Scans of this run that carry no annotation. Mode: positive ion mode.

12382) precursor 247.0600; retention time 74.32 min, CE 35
(217.0524 29), (228.9997 43), (231.9814 999)

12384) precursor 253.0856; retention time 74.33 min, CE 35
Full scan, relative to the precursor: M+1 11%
(123.0956 21), (129.0239 67), (151.0300 999), (152.1444 82), (171.0837 27), (179.0186 38), (185.1492 81), (197.0427 28), (211.1813 35), (217.1807 23), (225.0047 80), (226.1433 21), (232.1317 23), (234.1873 29), (235.1409 93), (237.9971 199)

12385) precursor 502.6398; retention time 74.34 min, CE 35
(185.1443 109), (219.1823 95), (325.1957 117), (334.7111 158), (387.1353 97), (422.3471 146), (439.2326 310), (441.1317 125), (446.1758 128), (453.1867 129), (458.9265 132), (461.2272 128), (467.3723 150), (470.0334 175), (471.3616 198), (475.0907 213), (480.6794 188), (484.4221 999), (485.2153 335), (486.4386 136), (487.2206 107), (493.4720 229)

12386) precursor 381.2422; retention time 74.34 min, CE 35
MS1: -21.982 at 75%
(322.6855 21), (328.3032 39), (339.8660 25), (346.3285 78), (352.8615 27), (363.2455 999), (364.2826 75)

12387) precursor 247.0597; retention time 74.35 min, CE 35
(217.0730 37), (229.0788 42), (232.0027 999)

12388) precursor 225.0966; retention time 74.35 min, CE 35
(100.0661 42), (104.9449 40), (123.0269 40), (126.9053 35), (133.1382 44), (137.0330 51), (147.0126 63), (155.0026 44), (161.0295 36), (163.1089 45), (165.1213 35), (169.0949 79), (179.0960 70), (182.9662 235), (184.0001 364), (189.1086 441), (197.1063 142), (201.7773 60), (207.1343 999), (208.1379 53), (209.0672 273), (210.2012 65)

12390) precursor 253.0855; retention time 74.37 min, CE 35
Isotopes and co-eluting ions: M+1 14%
(128.9123 67), (150.9607 999), (151.9764 41), (165.0441 30), (169.1537 33), (181.9636 25), (183.0835 31), (197.0835 61), (211.0121 29), (225.1093 131), (235.1078 114), (237.9683 138)

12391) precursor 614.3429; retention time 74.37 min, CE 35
(233.1450 142), (291.2339 112), (411.3376 113), (431.7191 117), (443.1295 150), (474.3378 163), (479.4977 137), (481.3148 123), (498.0925 185), (513.3757 168), (530.6510 179), (540.4156 157), (569.6165 185), (571.5639 154), (578.5682 127), (581.3246 498), (582.5061 222), (586.1138 164), (587.2277 218), (595.4382 999), (596.3614 972), (597.3140 207)

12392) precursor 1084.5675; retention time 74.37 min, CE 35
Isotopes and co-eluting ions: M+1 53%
(579.6053 23), (597.4373 81), (757.5946 52), (775.0472 55), (775.6595 384), (793.4457 208), (847.6576 35), (859.4828 20), (904.4784 69), (922.4738 999), (923.1301 20), (937.4144 112), (955.5155 299), (989.5681 23), (1009.6421 74), (1066.3491 22)

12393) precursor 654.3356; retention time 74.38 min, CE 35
(247.0842 846), (271.1214 166), (272.2603 135), (280.1270 133), (367.4318 97), (379.2512 100), (522.3398 105), (555.1352 97), (565.7242 199), (569.2382 100), (573.2104 217), (591.6249 99), (593.3074 200), (594.4597 196), (595.4269 297), (596.3127 104), (600.9705 164), (607.1107 214), (608.1830 120), (626.3078 114), (635.5556 897), (636.4289 999)

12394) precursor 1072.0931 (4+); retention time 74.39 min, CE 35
(409.5205 224), (667.4598 165), (722.5852 198), (769.9822 134), (843.2864 296), (908.5918 999), (909.2396 191), (968.2563 154), (981.2585 128), (1000.4836 159), (1045.9274 138), (1053.5944 431), (1101.8319 156), (1107.0079 303), (1210.8074 140), (1235.0042 765), (1235.6682 460), (1283.5557 186), (1292.6531 225), (1395.0885 166), (1620.8831 238), (1709.5497 337)

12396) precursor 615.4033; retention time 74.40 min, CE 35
(203.1005 63), (209.1910 42), (221.1598 121), (233.1842 55), (353.3763 52), (361.3110 51), (371.2236 42), (373.3061 43), (377.2814 51), (389.4097 73), (411.3578 61), (429.4734 87), (455.1157 40), (465.4513 44), (505.4906 112), (509.3204 97), (523.4633 999), (557.5557 92), (561.3951 48), (579.4012 104), (583.3474 49), (597.3940 983)

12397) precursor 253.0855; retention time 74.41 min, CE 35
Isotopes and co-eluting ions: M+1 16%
(128.9738 64), (151.0054 999), (152.0430 141), (162.0868 28), (167.0553 32), (176.0876 28), (179.0712 45), (194.1981 35), (197.2058 76), (198.1738 35), (206.1822 46), (208.2581 56), (210.1375 63), (224.9998 134), (225.9613 43), (235.1904 36), (236.1724 91), (238.1208 231), (239.1171 74)

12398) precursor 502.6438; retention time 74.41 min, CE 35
(289.2491 66), (319.2177 113), (331.2548 83), (348.3307 80), (367.9243 69), (377.2920 71), (402.2717 64), (412.3255 88), (414.2979 109), (419.1289 121), (427.6772 88), (434.0722 90), (435.2086 79), (444.1716 92), (445.1842 64), (446.2795 95), (459.1500 71), (474.3416 98), (475.3568 178), (484.2331 999), (485.2574 372), (493.6820 166)

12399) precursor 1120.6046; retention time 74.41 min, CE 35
(575.7554 314), (756.3148 218), (778.4543 381), (784.7307 207), (845.7223 171), (858.2904 270), (878.2964 154), (890.1765 495), (919.7748 78), (926.6271 999), (937.5638 802), (938.5829 314), (943.8314 214), (998.0195 501), (1028.6682 298), (1031.6621 568), (1034.0441 245), (1038.0220 978), (1049.6230 188), (1100.4380 792), (1102.8887 372), (1103.6599 319)

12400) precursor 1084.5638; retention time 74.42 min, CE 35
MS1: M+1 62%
(597.4684 43), (663.4813 21), (690.3942 41), (757.5031 61), (775.5253 271), (793.5195 221), (829.5677 44), (847.6733 48), (904.6598 98), (921.9355 94), (922.5647 999), (937.4420 58), (955.4604 226), (1009.5229 66)

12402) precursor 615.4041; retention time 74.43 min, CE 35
(203.1547 35), (207.1884 43), (221.1766 145), (261.2620 36), (275.2257 44), (341.2255 44), (363.4482 48), (373.3103 35), (377.3661 51), (389.4149 79), (411.3946 53), (417.4326 48), (427.3431 37), (505.4932 67), (509.4448 81), (523.4596 999), (557.4137 73), (579.4312 115), (586.0396 37), (593.4366 35), (596.5748 77), (597.4733 755)

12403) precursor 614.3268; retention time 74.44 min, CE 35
(331.2634 170), (353.3275 128), (363.3860 158), (395.1060 174), (398.3381 154), (413.2961 124), (428.9409 154), (431.5016 167), (480.4771 150), (501.0549 223), (513.2961 200), (523.3359 122), (547.5172 121), (569.0631 277), (570.6796 210), (577.7723 322), (579.2892 230), (583.5990 145), (592.3098 182), (595.4085 857), (596.4814 999), (597.4635 668)

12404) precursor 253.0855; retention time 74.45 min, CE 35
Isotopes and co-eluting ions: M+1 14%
(129.0391 90), (150.9789 999), (152.0874 159), (167.1446 61), (197.0725 43), (197.9907 39), (206.1094 38), (208.1552 60), (210.1967 119), (225.2029 104), (226.0383 67), (236.1406 41), (238.0822 153), (239.0727 52), (251.0611 36)

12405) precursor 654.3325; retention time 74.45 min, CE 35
(247.0672 601), (271.0796 92), (272.9175 77), (305.0626 106), (403.2072 103), (503.3529 67), (519.8342 95), (521.2247 104), (522.1287 126), (545.8808 81), (555.1257 106), (573.1415 251), (582.5397 117), (594.4763 205), (605.9293 66), (607.6953 72), (609.4210 87), (618.5576 163), (626.8528 63), (635.5418 999), (636.5440 674), (651.9267 83)

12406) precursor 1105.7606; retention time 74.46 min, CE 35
(311.9452 218), (526.9233 247), (619.2814 204), (683.0728 147), (707.1357 661), (773.2767 507), (813.6074 667), (835.6967 767), (924.7887 634), (943.9741 722), (973.3018 562), (997.8837 333), (1019.6672 233), (1047.8086 434), (1051.9783 364), (1087.3795 999)

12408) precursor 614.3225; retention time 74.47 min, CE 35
(320.3101 241), (329.3254 232), (345.0463 243), (368.2596 251), (447.1897 220), (457.0457 233), (464.3259 346), (490.2859 229), (507.2395 240), (509.4749 180), (512.3542 300), (513.4256 281), (532.9178 199), (553.4637 310), (573.0657 190), (578.6053 378), (581.2759 435), (582.2226 677), (595.3100 554), (596.3878 999), (597.4901 346), (605.6038 332)

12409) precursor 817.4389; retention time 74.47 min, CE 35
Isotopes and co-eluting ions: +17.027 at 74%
(457.0633 208), (495.5950 165), (517.0760 245), (539.3876 224), (563.5933 163), (582.7368 180), (629.4595 223), (654.3832 613), (655.4349 287), (687.3466 265), (713.0458 379), (753.5682 172), (754.2876 164), (756.6288 400), (757.3387 199), (771.4453 231), (772.9877 310), (781.3279 173), (787.1549 220), (798.6872 671), (799.4007 999), (800.2021 171)

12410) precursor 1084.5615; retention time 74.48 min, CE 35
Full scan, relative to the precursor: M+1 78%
(663.5451 52), (672.4421 48), (678.3216 46), (691.5097 38), (758.3185 115), (758.9270 47), (775.5546 314), (776.5500 347), (793.4530 177), (794.4150 312), (825.5789 38), (847.6301 48), (848.5719 41), (887.3796 38), (905.5370 57), (920.4885 35), (922.4888 825), (923.6061 999), (937.7001 73), (955.5759 206), (956.4938 273), (1062.9899 43)

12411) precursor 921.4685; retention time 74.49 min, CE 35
(479.1887 323), (564.4683 561), (591.3952 999), (595.3210 441), (603.1584 327), (608.5069 466), (629.4916 357), (677.9910 381), (701.3576 318), (717.5807 504), (718.4359 348), (733.4918 505), (745.5374 538), (759.8263 401), (790.1508 631), (809.7698 505), (834.4500 512), (847.4256 367), (859.2728 503), (867.3174 335), (875.2567 459), (902.5811 726)

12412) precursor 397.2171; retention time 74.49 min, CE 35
(132.8636 24), (136.1382 36), (160.1427 32), (231.0876 24), (235.2250 54), (239.2301 31), (249.1021 29), (251.0617 26), (255.1458 31), (257.2145 42), (303.2218 93), (311.3154 51), (313.0929 34), (323.2114 52), (341.2889 27), (351.2580 31), (356.2450 23), (361.2756 93), (369.2558 46), (378.3224 309), (379.3393 999), (380.6730 48)

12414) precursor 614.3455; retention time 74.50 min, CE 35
(237.0455 136), (301.0850 179), (339.0563 181), (406.3661 147), (412.4167 159), (415.1696 230), (447.4977 197), (460.7087 201), (475.4326 260), (500.2882 181), (503.4216 150), (545.0967 230), (567.3492 524), (572.4712 171), (576.7160 182), (577.7014 378), (581.7648 460), (592.2326 150), (595.5241 880), (596.3498 999), (597.1889 186), (605.0245 299)

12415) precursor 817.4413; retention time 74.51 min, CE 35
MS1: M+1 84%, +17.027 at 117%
(286.9257 148), (454.4392 130), (515.3763 123), (523.5953 149), (566.5734 118), (620.2856 145), (636.3652 189), (637.6288 189), (654.4416 929), (655.6251 626), (661.8251 273), (692.7315 148), (700.4507 119), (702.7066 132), (749.7260 204), (757.1820 146), (757.8298 441), (758.5431 139), (773.6968 320), (778.7218 245), (798.7724 929), (799.4153 999)

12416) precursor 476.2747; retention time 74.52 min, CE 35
(243.2307 21), (261.2311 52), (304.3413 26), (335.3769 670), (415.2718 80), (433.3063 21), (458.2464 999)

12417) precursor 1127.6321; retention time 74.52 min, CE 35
(377.1043 581), (383.3568 696), (477.2657 173), (689.9377 578), (760.6045 472), (765.2242 859), (791.1867 433), (799.5692 415), (814.7332 175), (829.5490 446), (835.6488 540), (852.5260 261), (947.4413 999), (964.3903 265), (965.5096 761), (993.9878 930), (996.0458 911), (998.5472 826), (1005.8822 432), (1006.5852 330), (1080.7047 185), (1083.7917 919)

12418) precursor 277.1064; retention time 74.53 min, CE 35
(192.9916 999), (235.1983 23), (259.2633 34)

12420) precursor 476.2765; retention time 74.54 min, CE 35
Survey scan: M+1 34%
(261.2932 54), (304.2869 26), (335.3448 900), (415.3538 94), (457.6656 178), (458.2910 999)

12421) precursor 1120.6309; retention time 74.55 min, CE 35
(489.9042 94), (597.4154 238), (650.2661 204), (665.7654 125), (712.3904 156), (794.6200 144), (890.1659 999), (958.4297 257), (985.5427 420), (990.3713 455), (1000.5210 65), (1026.5538 431), (1060.0895 204), (1063.5574 197), (1074.4115 92), (1075.9712 394), (1093.4927 236), (1102.4883 416)

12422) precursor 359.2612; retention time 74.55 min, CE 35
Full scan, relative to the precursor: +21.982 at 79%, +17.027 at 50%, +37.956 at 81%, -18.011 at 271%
(191.1850 31), (202.2191 25), (215.2568 20), (251.2816 83), (258.2588 22), (265.2142 67), (269.2707 36), (283.1684 31), (305.3785 20), (313.1387 108), (318.0013 50), (323.3432 117), (331.1760 42), (337.0772 20), (341.3525 999), (349.8574 23), (350.8974 23)

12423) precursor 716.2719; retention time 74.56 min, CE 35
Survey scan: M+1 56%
(262.2491 175), (273.2080 167), (394.0313 287), (409.4590 253), (459.3861 169), (553.4565 160), (555.3102 368), (558.1916 254), (561.2465 227), (568.5308 249), (569.7432 340), (574.8185 290), (575.6777 319), (589.2249 299), (662.5487 298), (672.2733 310), (676.4127 175), (679.5528 193), (686.5937 190), (693.7792 231), (697.5568 904), (698.5364 999)

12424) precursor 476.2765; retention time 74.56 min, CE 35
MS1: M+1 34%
(243.0792 26), (262.2480 35), (305.3142 22), (335.2641 506), (336.3625 630), (415.3124 97), (416.3476 100), (432.4509 20), (434.1822 21), (441.3273 60), (442.0419 21), (453.1203 22), (455.1316 23), (458.3257 899), (459.2739 999)

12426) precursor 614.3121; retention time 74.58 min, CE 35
(308.3678 177), (349.3693 174), (405.2057 147), (425.0181 179), (455.0295 169), (458.5165 152), (474.2249 139), (505.3625 540), (515.2023 198), (533.8437 180), (553.5989 158), (555.3679 145), (567.5281 307), (569.3732 182), (581.2540 473), (582.3965 390), (585.4229 144), (586.3084 151), (590.5161 294), (595.4438 688), (596.4076 999), (597.5618 145)

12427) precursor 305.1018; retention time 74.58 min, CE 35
(203.0020 999), (287.1970 26)

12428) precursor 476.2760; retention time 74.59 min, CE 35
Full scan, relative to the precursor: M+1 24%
(261.1914 41), (262.2823 52), (335.3027 750), (415.3047 85), (416.2830 101), (458.2880 999), (459.3131 999)

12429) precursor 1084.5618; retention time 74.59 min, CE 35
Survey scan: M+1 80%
(597.3092 55), (598.5392 40), (672.5308 47), (757.6106 64), (758.6681 107), (775.5093 342), (776.5266 264), (793.3934 323), (794.4091 210), (847.5037 61), (848.6851 46), (853.6643 63), (904.6913 85), (905.4243 55), (919.8352 59), (922.5061 839), (923.6025 999), (938.5502 105), (955.4139 291), (956.4783 301), (1010.4586 41), (1066.6700 44)

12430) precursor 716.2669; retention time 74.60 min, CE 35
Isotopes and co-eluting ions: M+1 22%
(308.0536 147), (463.4111 194), (494.5695 211), (520.3254 170), (522.1274 193), (542.5983 167), (565.9732 405), (568.6301 181), (582.4117 218), (592.2198 232), (593.7628 150), (615.6583 166), (632.7194 243), (656.0860 126), (657.1528 116), (667.7444 119), (669.9492 176), (680.1102 236), (684.4109 175), (697.7671 999), (698.7756 299), (707.0895 233)

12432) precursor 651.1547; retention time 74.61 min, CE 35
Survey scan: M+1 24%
(271.0700 999), (433.2151 46), (475.1769 40), (501.0939 24), (519.2181 657), (565.1835 53), (632.3859 42), (633.4359 20)

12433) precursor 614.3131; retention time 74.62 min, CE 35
(193.0101 126), (221.1623 126), (287.3327 190), (324.1738 209), (351.0632 165), (414.4758 246), (422.3270 122), (442.9545 199), (467.4941 178), (485.4481 198), (540.4125 124), (553.2302 131), (554.2753 165), (561.2690 133), (567.5907 285), (577.2620 162), (578.0214 277), (581.4586 397), (582.3167 138), (595.3798 999), (596.2347 829), (597.2068 263)

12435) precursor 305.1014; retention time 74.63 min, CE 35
(202.9865 999)

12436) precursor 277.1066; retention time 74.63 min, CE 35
(192.9843 999), (235.1529 23), (259.2235 44)

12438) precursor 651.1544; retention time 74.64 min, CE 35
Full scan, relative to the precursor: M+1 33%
(271.1243 999), (433.0783 42), (475.2149 43), (519.1254 592), (565.2104 60), (632.3546 36), (633.2761 33)

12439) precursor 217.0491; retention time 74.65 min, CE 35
(161.0691 31), (173.0376 141), (188.9747 81), (201.9877 999)

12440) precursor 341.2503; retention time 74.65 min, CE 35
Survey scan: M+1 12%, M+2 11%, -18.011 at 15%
(121.0141 26), (135.1063 40), (231.1990 29), (245.1812 23), (247.2118 60), (305.2202 31), (323.2780 999)

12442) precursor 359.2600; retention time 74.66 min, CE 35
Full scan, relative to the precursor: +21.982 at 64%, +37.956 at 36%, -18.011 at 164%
(191.1111 21), (251.3009 62), (265.2035 30), (269.2305 33), (295.3340 25), (323.1801 51), (340.3889 496), (341.2635 999)

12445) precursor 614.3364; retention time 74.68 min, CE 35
(308.2035 196), (387.7306 155), (413.2255 181), (454.4340 154), (460.5367 141), (471.0531 204), (479.2686 208), (499.4398 153), (515.2674 205), (524.4494 229), (542.1472 136), (553.3883 224), (554.1588 139), (568.4898 272), (570.5092 178), (581.3537 420), (582.2562 280), (595.4190 509), (596.4682 999), (597.4707 152), (598.3781 141), (605.5926 158)

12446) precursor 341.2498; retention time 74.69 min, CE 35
(121.1520 43), (135.0982 40), (146.9723 22), (161.0319 21), (245.2218 20), (247.2893 60), (305.3505 26), (323.2549 999)

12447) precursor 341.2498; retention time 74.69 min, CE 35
(307.2625 43), (314.3848 28), (325.3036 999)

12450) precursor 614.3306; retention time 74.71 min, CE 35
(308.2524 241), (360.0616 150), (378.4647 269), (402.6985 180), (407.4783 221), (429.4149 213), (457.4639 265), (466.9089 185), (471.2748 163), (474.3116 248), (480.1913 178), (497.3395 299), (514.2303 176), (542.3204 170), (553.3143 299), (568.2962 207), (570.2984 184), (577.3536 273), (581.3302 168), (595.4266 999), (596.4617 941), (597.2485 234)

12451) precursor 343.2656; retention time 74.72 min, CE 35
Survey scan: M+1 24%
(307.1961 48), (314.3111 30), (325.3022 999)

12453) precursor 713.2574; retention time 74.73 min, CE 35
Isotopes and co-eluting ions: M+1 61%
(299.3314 176), (382.8966 320), (397.1610 208), (407.1888 184), (458.1826 154), (511.7776 142), (549.1608 180), (551.0704 290), (560.8117 175), (569.4191 188), (575.5317 165), (614.2787 240), (638.9462 246), (646.6381 246), (651.8378 309), (661.2977 176), (662.5609 181), (666.5964 271), (677.4354 198), (680.6672 337), (694.6156 792), (695.5347 999)

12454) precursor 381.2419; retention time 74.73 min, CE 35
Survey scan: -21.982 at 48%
(224.9647 28), (227.2264 20), (243.0190 39), (309.0438 22), (321.2953 23), (323.0886 29), (335.1403 23), (337.1998 22), (340.0668 39), (345.0700 33), (350.8223 28), (353.2749 41), (363.3105 999), (372.3435 22)

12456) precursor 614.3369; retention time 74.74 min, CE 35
(317.2107 233), (348.3676 185), (390.6566 211), (413.4306 570), (414.3459 176), (417.2162 357), (451.2269 195), (461.4256 269), (504.4029 296), (539.2618 235), (554.4363 235), (567.6996 336), (569.6208 163), (570.6223 161), (579.3697 185), (582.4112 212), (585.6128 313), (586.2491 198), (587.1526 195), (595.5175 951), (596.4521 999), (604.9993 280)

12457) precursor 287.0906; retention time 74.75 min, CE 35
(202.1170 32), (203.0235 999)

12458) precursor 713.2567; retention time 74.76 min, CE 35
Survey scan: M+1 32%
(263.2516 187), (347.1912 278), (353.3503 153), (361.3483 159), (394.3586 151), (469.3540 140), (506.4056 154), (523.3152 152), (539.4930 141), (544.7664 199), (545.6181 254), (551.0938 332), (553.0165 147), (579.5277 267), (607.4348 200), (609.4471 210), (655.4647 156), (670.8065 326), (676.6037 279), (682.3000 291), (694.6474 658), (695.6603 999)

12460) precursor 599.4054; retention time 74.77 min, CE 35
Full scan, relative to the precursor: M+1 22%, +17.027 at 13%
(196.9143 34), (207.1552 47), (221.1765 118), (223.1018 57), (233.1086 37), (237.1648 47), (281.1156 38), (345.9851 50), (347.2605 49), (375.2808 37), (456.2078 61), (464.5012 41), (486.0499 42), (493.4554 49), (507.4522 999), (512.7598 36), (541.3722 47), (545.5485 48), (553.2037 69), (563.5256 44), (580.3242 90), (581.4144 609)

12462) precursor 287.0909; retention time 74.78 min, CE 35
(202.1880 38), (203.0317 999)

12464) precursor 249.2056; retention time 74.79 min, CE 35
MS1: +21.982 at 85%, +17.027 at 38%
(115.0379 362), (116.9647 149), (133.1246 40), (135.0736 44), (147.0547 27), (163.1017 29), (165.1652 44), (172.9629 999), (175.0748 122), (189.1522 55), (191.1358 63), (193.0192 84), (203.0824 124), (205.1463 29), (207.1552 105), (208.0910 75), (213.2263 49), (221.2383 158), (226.0303 40), (231.2108 305), (233.8958 359), (235.0486 38)

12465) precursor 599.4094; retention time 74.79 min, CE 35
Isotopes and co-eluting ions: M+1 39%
(207.0951 44), (209.0438 55), (221.1662 202), (281.3244 72), (313.3411 90), (321.3390 98), (343.3262 48), (347.0658 44), (374.2009 46), (385.2214 42), (393.2690 80), (411.2338 42), (415.7727 42), (441.2709 152), (489.5786 98), (507.5092 999), (538.1484 70), (545.3038 50), (553.3891 50), (563.5239 103), (580.9448 102), (581.5692 657)

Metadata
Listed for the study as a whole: Petroselinum crispum, blank sample
Acquired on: LTQ-FT (Thermo Fisher Scientific)
This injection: tissue: shoot; cultivar: Paramount; organism: Petroselinum crispum; treatment: cultivation shelf grown
Data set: LC-MS analysis of parsley
Accession: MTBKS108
